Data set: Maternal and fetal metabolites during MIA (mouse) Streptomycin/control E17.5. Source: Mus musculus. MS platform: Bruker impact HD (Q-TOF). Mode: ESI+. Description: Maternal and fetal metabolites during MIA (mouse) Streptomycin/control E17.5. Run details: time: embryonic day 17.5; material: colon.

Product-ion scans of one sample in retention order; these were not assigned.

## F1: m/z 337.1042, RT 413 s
#	mass/charge	INTENSITY [%]
1	337.1069	100.0
2	335.2202	68.7
3	244.0794	11.6
4	145.0976	11.2
5	163.1525	10.8
6	157.1226	10.4
7	268.7159	10.4
8	239.0721	10.1
9	275.2029	9.7
10	153.1251	9.3
11	315.1830	9.3
12	112.9973	9.0
13	179.0715	9.0
14	183.1183	7.8
15	293.2103	7.5
16	319.1906	7.1
17	335.1565	7.1
18	304.1734	6.3
19	278.3289	6.0
20	220.0866	5.2
21	303.2258	5.2

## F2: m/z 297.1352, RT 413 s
#	mass/charge	INTENSITY [%]
1	133.0665	100.0
2	279.2283	18.3
3	269.1203	15.3
4	295.1812	15.3
5	227.1034	14.0
6	295.2411	13.6
7	207.0358	11.9
8	235.9673	11.9
9	181.1617	11.5
10	165.0257	11.1
11	219.0513	11.1
12	220.9227	10.6
13	235.1427	10.6
14	291.0038	10.6
15	145.1009	10.2
16	208.9707	10.2
17	257.1126	10.2
18	215.0853	9.8
19	280.0952	9.8
20	276.0493	9.4
21	258.2536	8.9
22	281.1828	8.1

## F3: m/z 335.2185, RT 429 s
#	mass/charge	INTENSITY [%]
1	335.2185	100.0
2	333.2041	36.0
3	203.1440	13.6
4	135.0015	13.3
5	322.0698	11.7
6	322.7463	11.7
7	147.0838	11.0
8	151.0944	11.0
9	149.0251	10.6
10	136.9328	10.2
11	152.1000	9.9
12	291.1908	9.9
13	236.1437	9.5
14	288.1995	9.5
15	331.2112	9.5
16	105.0744	8.7
17	145.0220	8.7
18	109.0665	8.3
19	101.9145	8.0
20	118.9217	8.0
21	149.0555	7.6
22	233.1131	7.6

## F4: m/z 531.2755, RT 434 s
#	mass/charge	INTENSITY [%]
1	119.0864	100.0
2	531.2750	27.1
3	263.1289	14.2
4	133.0661	12.5
5	120.0900	9.0
6	397.2037	6.9
7	411.1810	4.0
8	135.0814	3.1
9	307.1199	2.3
10	118.0873	2.0
11	264.1334	1.6
12	398.2058	1.5
13	117.0700	1.5
14	235.1500	1.3
15	412.1832	1.3
16	129.0556	1.3
17	134.0696	1.3
18	243.1022	1.2
19	111.0460	1.2
20	91.0551	1.2

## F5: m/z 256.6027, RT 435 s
#	mass/charge	INTENSITY [%]
1	135.0823	100.0
2	245.0967	56.7
3	254.1008	48.2
4	107.0833	27.0
5	209.0281	25.2
6	225.0286	18.5
7	136.0851	17.1
8	251.0395	17.1
9	194.0842	15.3
10	227.0848	14.0
11	188.9630	13.5
12	253.0760	13.5
13	204.0128	13.1
14	161.0098	12.6
15	235.0691	12.6
16	244.9964	12.2
17	177.0847	11.7
18	134.9979	10.8
19	231.0565	10.8
20	119.0632	10.4
21	178.0520	9.9
22	178.2308	9.9

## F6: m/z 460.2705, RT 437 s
#	mass/charge	INTENSITY [%]
1	415.2114	100.0
2	119.0860	78.8
3	460.2691	72.8
4	135.0826	28.1
5	281.1449	15.9
6	416.2181	15.7
7	136.0861	11.9
8	325.1047	9.0
9	380.2038	8.1
10	435.0381	7.5
11	367.1459	6.3
12	423.2109	4.8
13	120.0858	4.6
14	161.0974	4.6
15	327.1772	4.5
16	393.6773	4.3
17	99.0808	4.2
18	297.1417	4.1
19	458.7459	4.0
20	137.0493	3.9
21	321.2531	3.9
22	457.2335	3.9

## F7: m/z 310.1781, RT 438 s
#	mass/charge	INTENSITY [%]
1	310.1757	100.0
2	293.2037	15.6
3	253.0774	12.1
4	279.2293	12.1
5	120.0910	11.3
6	166.9301	11.3
7	179.0340	10.9
8	244.0825	10.9
9	277.2214	10.9
10	105.0702	10.5
11	298.1633	10.5
12	95.0163	10.1
13	163.0987	9.7
14	237.9518	9.7
15	255.2140	9.7
16	197.0187	9.3
17	131.0839	8.9
18	199.0468	8.9
19	294.2250	8.6
20	308.0745	8.6
21	188.0317	7.8
22	288.9218	7.8

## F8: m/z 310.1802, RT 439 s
#	mass/charge	INTENSITY [%]
1	310.1774	100.0
2	285.1065	15.3
3	297.1012	15.3
4	299.1505	15.3
5	214.8763	14.8
6	229.0855	13.3
7	93.0687	12.8
8	155.1071	12.8
9	268.0007	12.8
10	161.0959	12.3
11	121.0624	11.8
12	133.1038	11.8
13	149.1344	11.3
14	270.2816	11.3
15	308.1673	11.3
16	209.0360	10.8
17	86.1004	9.9
18	258.2365	9.9
19	302.9477	9.9
20	173.1030	9.4
21	239.1449	9.4
22	274.0829	9.4

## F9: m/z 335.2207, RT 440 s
#	mass/charge	INTENSITY [%]
1	335.2203	100.0
2	333.1987	5.1
3	174.0991	4.3
4	306.1577	4.1
5	78.9693	3.7
6	277.1530	3.7
7	333.2321	3.5
8	279.1585	3.3
9	294.2399	3.3
10	176.0208	3.0
11	246.9938	3.0
12	312.0804	2.9
13	155.0150	2.8
14	281.0749	2.8
15	313.1657	2.8
16	269.9737	2.6
17	278.8636	2.6
18	104.1075	2.5
19	231.9805	2.5
20	242.1441	2.5
21	288.1964	2.1
22	169.0967	2.0

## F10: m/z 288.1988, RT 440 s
#	mass/charge	INTENSITY [%]
1	288.2004	100.0
2	184.2091	27.3
3	286.2740	25.6
4	245.0905	22.3
5	277.1148	18.5
6	286.3143	17.6
7	178.0549	16.0
8	242.1896	15.5
9	225.1665	12.2
10	231.9859	12.2
11	158.0700	11.8
12	244.1899	11.8
13	270.2758	11.8
14	214.9704	10.9
15	253.0050	10.5
16	162.1313	9.7
17	184.0760	9.7
18	269.0719	9.2
19	86.9908	8.8
20	137.0982	8.4
21	218.1502	8.4
22	222.1099	8.0

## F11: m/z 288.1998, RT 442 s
#	mass/charge	INTENSITY [%]
1	167.1412	100.0
2	236.0902	60.3
3	100.0758	50.7
4	247.9666	50.7
5	252.7339	46.6
6	107.0851	42.5
7	184.2141	42.5
8	255.9917	42.5
9	220.9293	39.7
10	109.0932	38.4
11	245.0929	38.4
12	81.0686	35.6
13	268.1721	34.2
14	178.1724	32.9
15	122.0483	31.5
16	229.0919	31.5
17	241.0855	31.5
18	259.2058	30.1
19	261.0252	30.1
20	88.9852	28.8
21	149.1278	28.8
22	173.0171	28.8

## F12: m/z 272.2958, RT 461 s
#	mass/charge	INTENSITY [%]
1	272.2983	100.0
2	240.1030	11.0
3	184.0741	6.5
4	256.0066	5.2
5	237.2257	4.1
6	171.0452	3.3
7	266.1258	3.2
8	110.8840	2.7
9	126.0249	2.7
10	225.1340	2.2
11	270.3077	2.2
12	143.0092	2.2
13	229.0568	2.1
14	151.0144	2.0
15	213.9462	2.0
16	97.1010	1.9
17	186.0938	1.9
18	83.0877	1.8
19	206.9273	1.8
20	254.2924	1.8
21	137.0219	1.7
22	206.0140	1.3

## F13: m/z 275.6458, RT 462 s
#	mass/charge	INTENSITY [%]
1	104.1101	100.0
2	240.1046	98.1
3	184.0748	74.3
4	267.1434	45.9
5	89.0464	37.6
6	214.9471	35.8
7	86.0894	32.1
8	158.0421	32.1
9	188.9088	31.2
10	270.9738	29.3
11	125.0001	26.6
12	168.9190	26.6
13	210.1853	26.6
14	193.0242	25.7
15	83.0888	24.8
16	237.2171	24.8
17	162.9424	23.9
18	234.9776	22.9
19	256.0770	22.9
20	265.0924	22.9
21	109.0966	22.0
22	136.9301	22.0

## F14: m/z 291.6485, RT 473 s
#	mass/charge	INTENSITY [%]
1	184.0745	100.0
2	209.1052	43.5
3	240.1001	42.4
4	136.9331	39.4
5	172.9534	39.4
6	194.9890	38.4
7	139.0327	36.4
8	231.0435	35.4
9	282.1613	35.4
10	149.0109	34.4
11	221.1387	31.3
12	238.0316	31.3
13	185.1993	29.3
14	158.0224	28.3
15	243.0536	28.3
16	88.0433	27.3
17	173.1217	27.3
18	198.9640	27.3
19	81.0689	26.3
20	119.0847	26.3
21	160.0860	26.3
22	281.0491	26.3

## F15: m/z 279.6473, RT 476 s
#	mass/charge	INTENSITY [%]
1	184.0741	100.0
2	104.1079	47.9
3	240.0983	25.8
4	172.9548	19.0
5	112.9923	18.8
6	228.9770	18.8
7	198.9721	17.2
8	216.9771	15.0
9	180.9564	14.2
10	149.0128	13.4
11	271.1461	12.8
12	190.9622	12.5
13	244.0252	12.5
14	124.9979	12.3
15	167.0388	11.9
16	95.0879	11.3
17	86.0988	10.2
18	105.1126	9.5
19	246.9886	9.0
20	250.1111	7.7
21	136.9271	7.4
22	243.2086	6.9

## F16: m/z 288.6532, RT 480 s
#	mass/charge	INTENSITY [%]
1	136.9332	100.0
2	154.9431	74.1
3	172.9538	65.9
4	228.9808	65.3
5	190.9635	63.5
6	210.9698	54.1
7	240.1012	48.2
8	256.1302	46.5
9	118.9219	36.5
10	246.9847	33.5
11	184.0753	32.3
12	270.9673	28.8
13	272.0244	26.5
14	81.0747	25.9
15	274.0124	24.7
16	180.9587	23.5
17	86.0999	22.9
18	217.9896	21.8
19	104.1071	20.6
20	231.0013	19.4
21	265.1418	19.4
22	266.1522	19.4

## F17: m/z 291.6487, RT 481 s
#	mass/charge	INTENSITY [%]
1	184.0757	100.0
2	288.1683	41.0
3	283.1418	34.6
4	118.9224	32.7
5	136.9321	32.7
6	198.9701	32.7
7	154.9415	32.0
8	180.9583	30.1
9	275.2003	27.6
10	147.1087	26.3
11	190.9598	24.4
12	172.9525	23.1
13	198.1180	23.1
14	131.0022	22.4
15	240.1006	22.4
16	180.0642	19.9
17	210.9762	19.9
18	117.0678	18.6
19	246.9901	17.3
20	79.0552	16.7
21	151.1127	16.7
22	184.0429	16.7

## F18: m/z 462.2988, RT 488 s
#	mass/charge	INTENSITY [%]
1	462.2980	100.0
2	290.2856	20.7
3	308.2947	10.0
4	291.2897	4.4
5	388.2575	3.8
6	444.2856	3.2
7	180.1818	1.9
8	81.0709	1.7
9	445.2927	1.7
10	309.2950	1.6
11	121.1032	1.6
12	155.0117	1.5
13	389.2635	1.5
14	142.0235	1.4
15	149.1363	1.3
16	95.0873	1.1
17	135.1170	1.0
18	175.1483	1.0
19	460.3300	1.0
20	173.0168	0.9
21	98.9834	0.9
22	247.2447	0.9

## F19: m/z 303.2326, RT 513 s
#	mass/charge	INTENSITY [%]
1	303.2340	100.0
2	136.9333	41.2
3	267.2076	33.7
4	290.1659	33.0
5	131.0877	28.8
6	219.1381	26.2
7	271.1271	25.9
8	149.0994	23.2
9	246.9931	22.5
10	104.1090	20.2
11	107.0883	20.2
12	228.9792	20.2
13	93.0719	18.7
14	175.1466	18.3
15	177.0904	18.3
16	133.1019	18.0
17	145.1021	18.0
18	248.9951	17.6
19	285.2210	17.6
20	184.0741	17.2
21	109.1026	16.9
22	201.1624	16.9

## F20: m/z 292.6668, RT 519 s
#	mass/charge	INTENSITY [%]
1	277.2166	100.0
2	216.9836	29.0
3	285.1552	22.8
4	167.0445	18.0
5	162.9497	16.6
6	161.1329	15.1
7	136.9316	14.5
8	151.1122	13.9
9	178.0570	13.9
10	149.0167	12.4
11	125.0025	12.1
12	184.0682	11.8
13	250.9798	11.8
14	210.9639	10.7
15	264.1207	10.7
16	96.9882	10.1
17	111.0027	9.5
18	269.1643	9.2
19	196.9373	8.6
20	126.0049	8.3
21	203.1163	8.0
22	249.2293	8.0

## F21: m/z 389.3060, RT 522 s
#	mass/charge	INTENSITY [%]
1	371.2933	100.0
2	372.3010	19.6
3	135.1181	12.4
4	215.1825	10.9
5	339.2630	9.8
6	275.2001	9.3
7	321.2616	6.5
8	372.2682	6.5
9	211.1498	5.7
10	371.2468	5.7
11	159.1195	5.3
12	235.1716	5.3
13	195.1394	5.0
14	181.1235	4.7
15	322.2664	4.7
16	289.2205	4.7
17	161.1324	4.2
18	261.1847	4.1
19	83.0864	3.8
20	187.1537	3.8
21	133.0997	3.7
22	121.1029	3.6

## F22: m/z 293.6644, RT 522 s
#	mass/charge	INTENSITY [%]
1	184.0752	100.0
2	167.0262	47.5
3	274.1721	41.1
4	172.9570	34.8
5	190.9653	34.2
6	149.0129	32.3
7	228.9777	28.5
8	104.1104	27.2
9	277.2162	26.0
10	118.9221	25.3
11	254.9940	23.4
12	241.1112	22.2
13	154.9911	19.0
14	167.0515	19.0
15	148.0361	18.4
16	174.9316	18.4
17	274.1220	18.4
18	250.2567	17.1
19	136.9252	16.5
20	81.0344	14.6
21	181.9606	14.6
22	198.9682	14.6

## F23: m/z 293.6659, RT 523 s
#	mass/charge	INTENSITY [%]
1	154.9413	100.0
2	240.1009	92.7
3	93.0714	74.6
4	178.1336	72.7
5	199.9786	70.9
6	244.1164	69.1
7	280.1262	69.1
8	268.0986	65.5
9	233.0669	61.8
10	277.2127	60.0
11	254.1528	56.3
12	172.9556	52.7
13	239.0039	52.7
14	163.1440	50.9
15	182.9636	50.9
16	275.2522	50.9
17	104.1088	47.3
18	170.9201	47.3
19	191.1268	47.3
20	99.0431	45.5
21	149.1214	43.6
22	245.9924	41.8

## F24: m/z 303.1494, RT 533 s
#	mass/charge	INTENSITY [%]
1	240.1010	100.0
2	88.0397	99.1
3	291.1696	96.0
4	292.1418	92.0
5	184.0757	58.9
6	154.9424	53.1
7	246.9919	45.7
8	299.6755	45.1
9	228.9818	42.6
10	118.9205	36.8
11	172.9528	35.6
12	136.9316	33.1
13	259.9856	31.0
14	190.9638	29.2
15	192.9596	25.8
16	300.1727	25.8
17	282.1715	22.7
18	283.1313	21.8
19	210.9658	21.2
20	301.1477	21.2
21	106.0423	19.9
22	125.0003	17.5

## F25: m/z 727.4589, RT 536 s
#	mass/charge	INTENSITY [%]
1	727.4607	100.0
2	184.0740	19.0
3	641.3560	1.6
4	185.0804	1.3
5	724.5165	1.3
6	375.2023	1.1
7	248.2115	1.0
8	89.0615	0.9
9	482.3315	0.9
10	725.5131	0.9
11	435.1800	0.8
12	723.5089	0.8
13	587.5356	0.7
14	125.0009	0.7
15	341.2981	0.7
16	139.0720	0.7
17	642.3572	0.7
18	430.1931	0.7
19	150.0231	0.6
20	184.1035	0.6
21	293.2377	0.6
22	133.0869	0.6

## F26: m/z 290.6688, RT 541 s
#	mass/charge	INTENSITY [%]
1	228.9749	100.0
2	131.0040	96.1
3	139.0344	96.1
4	144.0536	73.1
5	102.0576	71.1
6	167.0437	69.2
7	260.1727	69.2
8	261.0020	59.6
9	111.1160	57.7
10	136.9333	55.8
11	181.0252	55.8
12	149.1311	46.1
13	184.0699	46.1
14	214.9434	46.1
15	112.9884	42.3
16	119.0610	42.3
17	162.9315	42.3
18	278.7282	40.4
19	242.1996	38.5
20	182.9647	36.5
21	190.9643	36.5
22	198.9639	36.5

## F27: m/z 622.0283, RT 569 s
#	mass/charge	INTENSITY [%]
1	622.0275	100.0
2	184.0743	19.1
3	619.4297	14.6
4	558.0178	9.7
5	289.9461	6.4
6	618.9096	6.4
7	413.9768	5.3
8	185.0737	5.2
9	504.3482	5.0
10	567.7207	5.0
11	478.3307	4.8
12	618.4140	4.8
13	284.1079	4.7
14	425.2823	4.7
15	184.9726	4.6
16	620.3798	4.4
17	227.9279	4.1
18	271.9340	4.1
19	292.9461	4.1
20	399.2648	4.1
21	464.2592	4.1
22	208.9654	3.9

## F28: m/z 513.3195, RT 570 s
#	mass/charge	INTENSITY [%]
1	341.3066	100.0
2	342.3101	20.3
3	495.3065	10.6
4	477.2949	5.6
5	341.2630	4.7
6	421.2697	4.2
7	496.3147	3.8
8	155.0090	3.6
9	98.9860	3.5
10	247.0584	3.3
11	267.2713	3.2
12	184.0754	2.8
13	123.1175	2.4
14	511.3324	2.2
15	173.0184	1.9
16	229.0471	1.9
17	478.3026	1.9
18	479.3302	1.8
19	192.9790	1.8
20	268.2028	1.8
21	343.3146	1.8
22	466.6824	1.8

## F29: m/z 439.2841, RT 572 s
#	mass/charge	INTENSITY [%]
1	313.2751	100.0
2	183.0420	55.5
3	421.2775	22.3
4	127.0158	12.0
5	314.2814	11.5
6	422.2735	8.8
7	155.0104	6.5
8	183.0137	5.6
9	189.0055	5.2
10	381.2963	4.9
11	201.0498	4.7
12	337.2066	4.0
13	315.2863	3.8
14	133.1087	3.7
15	184.0798	3.7
16	393.2339	3.7
17	86.0599	3.4
18	376.9230	3.4
19	421.2173	3.4
20	93.0732	3.3
21	137.1298	3.2
22	295.7928	3.2

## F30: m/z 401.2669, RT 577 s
#	mass/charge	INTENSITY [%]
1	399.3069	100.0
2	401.2667	41.7
3	337.2007	32.1
4	339.2180	14.2
5	86.0970	12.9
6	341.1800	10.5
7	398.7615	9.7
8	319.1974	7.2
9	331.2094	5.4
10	245.2267	5.1
11	340.2231	5.1
12	355.2152	4.7
13	358.2366	4.5
14	389.2746	4.5
15	97.9666	4.3
16	133.0617	4.3
17	137.8918	4.1
18	338.2129	4.1
19	399.1435	4.1
20	182.9593	4.0
21	356.2249	3.7
22	140.9871	3.6

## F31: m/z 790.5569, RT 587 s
#	mass/charge	INTENSITY [%]
1	184.0742	100.0
2	786.6025	17.1
3	605.5494	17.1
4	787.5999	14.2
5	185.0782	9.5
6	606.5535	9.4
7	788.5588	6.8
8	788.6140	5.1
9	790.5648	4.0
10	125.0033	3.4
11	186.0765	2.8
12	605.4790	2.3
13	787.5366	2.3
14	265.2524	2.1
15	341.3040	1.9
16	607.5434	1.8
17	352.2853	1.6
18	606.4834	1.5
19	729.5089	1.3
20	649.5148	1.1
21	478.3351	1.1
22	788.4496	1.1

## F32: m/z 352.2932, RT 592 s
#	mass/charge	INTENSITY [%]
1	184.0755	100.0
2	264.2693	61.7
3	343.2859	26.9
4	265.2750	15.7
5	185.0798	8.5
6	125.0007	8.3
7	343.7829	7.0
8	224.1687	6.3
9	86.0966	6.0
10	344.8032	6.0
11	344.2851	5.9
12	239.2287	4.7
13	287.2310	3.6
14	331.3352	3.4
15	127.0930	3.3
16	151.1512	3.2
17	264.2115	3.2
18	117.0770	3.1
19	223.2389	3.1
20	123.1183	3.0
21	103.0589	2.9
22	111.0640	2.9

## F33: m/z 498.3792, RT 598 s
#	mass/charge	INTENSITY [%]
1	371.2646	100.0
2	380.2738	79.9
3	371.7747	65.6
4	496.3368	61.1
5	184.0761	56.9
6	380.7715	49.2
7	362.2606	30.2
8	198.9713	19.9
9	362.7574	14.2
10	94.0643	10.3
11	495.3697	10.1
12	371.8387	9.6
13	478.3169	9.6
14	258.0422	9.4
15	381.2745	8.7
16	243.0859	8.5
17	104.1092	8.3
18	121.1001	7.6
19	180.9611	7.6
20	371.9569	7.6
21	392.2902	7.4
22	85.0951	7.2

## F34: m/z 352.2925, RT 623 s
#	mass/charge	INTENSITY [%]
1	184.0746	100.0
2	264.2711	67.9
3	265.2753	17.6
4	124.9995	10.8
5	343.2881	10.4
6	185.0768	6.8
7	343.7869	6.8
8	344.2901	5.3
9	263.3112	3.2
10	125.1384	3.1
11	256.2691	3.0
12	86.0947	2.9
13	350.2975	2.9
14	207.1884	2.6
15	331.3170	2.5
16	97.1038	2.4
17	301.2539	2.4
18	82.0647	2.3
19	265.2333	2.3
20	219.2237	2.2
21	175.0542	2.1
22	264.2209	2.1

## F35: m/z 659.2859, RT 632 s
#	mass/charge	INTENSITY [%]
1	659.2892	100.0
2	346.2180	10.5
3	345.2089	7.5
4	351.2307	7.0
5	339.2879	6.9
6	657.5145	6.5
7	340.2835	5.5
8	308.2746	5.1
9	251.0552	4.8
10	363.2268	4.8
11	371.6885	4.6
12	583.2596	4.6
13	335.2801	4.5
14	88.0510	4.4
15	557.4217	4.0
16	184.0725	3.8
17	353.2350	3.8
18	406.0022	3.7
19	478.3324	3.7
20	354.7491	3.6
21	584.3317	3.6
22	117.0771	3.4

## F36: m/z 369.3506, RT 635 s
#	mass/charge	INTENSITY [%]
1	369.3495	100.0
2	109.1014	26.7
3	147.1143	22.7
4	259.2359	20.9
5	97.1004	19.6
6	135.1192	16.9
7	264.2667	16.9
8	201.1603	16.4
9	161.0080	15.6
10	162.1364	14.7
11	133.1070	14.2
12	175.1736	14.2
13	222.2341	13.3
14	161.1308	12.9
15	193.1977	12.9
16	215.1837	12.9
17	176.1498	12.4
18	198.9697	12.0
19	124.9966	11.6
20	151.1482	11.6
21	166.1689	11.6
22	185.0730	11.6

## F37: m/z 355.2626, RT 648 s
#	mass/charge	INTENSITY [%]
1	355.2621	100.0
2	184.0707	8.1
3	331.3050	7.8
4	280.1643	6.9
5	332.3166	5.7
6	198.2253	5.5
7	329.9294	5.5
8	245.2188	4.7
9	339.1885	4.7
10	95.0179	4.5
11	95.0825	4.3
12	320.2985	4.3
13	353.1230	4.1
14	191.0006	3.8
15	257.2284	3.8
16	242.2494	3.6
17	254.2032	3.6
18	259.8221	3.6
19	254.2509	3.5
20	313.3015	3.5
21	349.2970	3.5
22	149.0896	3.3

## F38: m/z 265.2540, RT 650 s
#	mass/charge	INTENSITY [%]
1	265.2511	100.0
2	151.1497	21.9
3	137.1300	18.3
4	259.1227	18.3
5	165.1683	15.0
6	247.2461	13.4
7	83.0880	13.0
8	149.1257	13.0
9	109.0963	12.2
10	113.1006	11.8
11	111.1214	10.6
12	195.9698	8.9
13	79.0531	8.5
14	95.0881	8.1
15	150.1350	8.1
16	123.1188	7.7
17	121.0995	4.9
18	151.0733	4.9

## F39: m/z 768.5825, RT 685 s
#	mass/charge	INTENSITY [%]
1	184.0744	100.0
2	768.5747	23.9
3	766.5624	8.5
4	146.9831	8.1
5	625.5165	8.0
6	185.0782	7.8
7	125.0006	4.2
8	626.5210	4.1
9	709.4954	3.5
10	585.4877	2.5
11	627.5330	2.3
12	86.0968	2.2
13	586.4887	2.1
14	339.2940	2.1
15	765.5569	2.1
16	186.0811	2.1
17	563.5054	1.8
18	764.6092	1.8
19	630.5552	1.6
20	710.5109	1.4
21	361.2766	1.2
22	564.5167	1.1

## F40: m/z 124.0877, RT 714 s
#	mass/charge	INTENSITY [%]
1	124.0879	100.0
2	102.9584	4.1

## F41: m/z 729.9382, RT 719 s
#	mass/charge	INTENSITY [%]
1	184.0743	100.0
2	572.5259	90.8
3	554.5154	56.6
4	339.2914	38.9
5	282.2794	38.7
6	264.2715	33.1
7	204.0868	23.1
8	685.4398	22.9
9	686.4374	14.0
10	300.2874	13.0
11	390.2784	12.5
12	587.5405	12.1
13	125.0011	10.8
14	536.5037	10.7
15	186.0752	10.2
16	340.2921	9.6
17	265.2585	8.7
18	573.5304	8.6
19	555.5176	8.5
20	407.1689	7.1
21	126.0563	6.7
22	726.5315	6.5

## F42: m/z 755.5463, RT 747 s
#	mass/charge	INTENSITY [%]
1	184.0745	100.0
2	755.5388	37.9
3	613.5569	30.4
4	146.9826	23.0
5	695.4637	20.6
6	752.5544	20.5
7	611.5427	19.3
8	614.5619	15.3
9	571.4736	14.9
10	612.5420	9.2
11	572.4819	7.7
12	549.4894	7.2
13	753.5571	6.9
14	86.0972	6.2
15	125.0008	5.6
16	185.0797	5.4
17	615.5615	5.2
18	696.4641	4.8
19	360.2623	4.4
20	392.2927	4.3
21	754.0114	4.2
22	87.0442	4.1

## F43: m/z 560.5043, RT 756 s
#	mass/charge	INTENSITY [%]
1	560.5040	100.0
2	447.2921	1.4
3	302.1269	1.2
4	159.0331	1.2
5	175.1077	1.1
6	558.4515	1.0
7	81.0697	0.9
8	122.0607	0.9
9	550.5334	0.9
10	441.4950	0.9
11	211.2192	0.9
12	262.1556	0.9
13	265.1374	0.9
14	299.2588	0.9
15	356.3963	0.9
16	540.4914	0.8
17	557.4753	0.8
18	557.5538	0.8
19	117.0950	0.8
20	189.0713	0.8
21	233.1707	0.8
22	445.3974	0.8

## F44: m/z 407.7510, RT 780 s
#	mass/charge	INTENSITY [%]
1	337.1695	100.0
2	184.0728	74.9
3	163.0149	61.4
4	203.0227	48.4
5	86.0972	32.3
6	339.1639	28.7
7	145.0161	23.3
8	155.0015	23.3
9	157.0166	22.9
10	185.0112	22.9
11	125.0013	20.2
12	189.0069	19.7
13	239.2521	18.8
14	183.0213	17.9
15	241.0523	17.9
16	264.2724	17.9
17	123.1206	17.0
18	295.1302	17.0
19	131.0022	15.7
20	298.0389	14.4
21	191.0202	13.9
22	144.9973	13.5

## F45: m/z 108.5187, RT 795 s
#	mass/charge	INTENSITY [%]
1	98.0140	100.0
2	106.0131	43.6
3	97.0118	21.2
4	100.0192	20.7
5	96.0130	18.4
6	92.9421	11.2
7	86.9439	8.9

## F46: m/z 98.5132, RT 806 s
#	mass/charge	INTENSITY [%]
1	96.0101	100.0
2	87.0051	93.1
3	95.0128	12.4
4	78.0013	9.4
5	86.0074	9.3
6	97.0104	9.3
7	78.0541	3.4
8	86.9218	3.0
9	77.9557	2.6
10	88.0030	2.2
11	81.9392	2.1
12	94.9959	2.1
13	90.9528	1.8

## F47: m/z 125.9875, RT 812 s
#	mass/charge	INTENSITY [%]
1	84.9606	100.0
2	102.9713	37.3
3	125.9884	14.7
4	120.9788	8.4
5	108.9599	8.1
6	117.9580	6.5
7	115.9413	5.6
8	92.9526	5.1
9	102.9495	4.8
10	93.9891	4.5
11	85.9643	3.8
12	113.0468	3.3
13	97.0171	3.2
14	106.9662	3.0
15	115.9189	2.9
16	116.9738	2.6

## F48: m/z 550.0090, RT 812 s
#	mass/charge	INTENSITY [%]
1	526.9926	100.0
2	115.9608	17.6
3	527.4998	17.3
4	527.9967	17.3
5	133.9706	14.7
6	525.9949	11.3
7	538.9967	11.2
8	538.4958	10.5
9	470.9890	6.8
10	537.9949	5.1
11	526.5107	4.5
12	247.9334	3.9
13	250.9075	3.4
14	527.4463	3.3
15	202.8894	3.2
16	321.9323	3.0
17	539.2686	2.9
18	95.0124	2.8
19	441.7719	2.8
20	536.9729	2.8
21	537.5054	2.8
22	491.8149	2.7

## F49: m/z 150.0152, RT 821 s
#	mass/charge	INTENSITY [%]
1	150.0178	100.0
2	122.0199	23.2
3	128.0209	22.3
4	102.1264	16.4
5	131.9361	15.5
6	100.0099	15.0
7	82.0157	13.6
8	89.0576	13.2
9	128.9884	12.7
10	136.9960	12.7
11	142.9652	11.8
12	126.9707	9.5
13	140.9528	9.5
14	143.9962	9.5
15	133.9652	9.1
16	126.9979	8.2
17	130.9648	8.2
18	132.9627	6.8

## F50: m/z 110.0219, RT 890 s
#	mass/charge	INTENSITY [%]
1	97.0103	100.0
2	99.0118	88.9
3	107.0165	60.3
4	108.0232	49.2
5	87.0078	44.4
6	106.1279	33.3
7	95.0142	31.7

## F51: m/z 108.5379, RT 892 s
#	mass/charge	INTENSITY [%]
1	98.5120	100.0
2	96.0087	24.3
3	87.0046	21.5
4	97.5175	21.2
5	86.9858	10.4
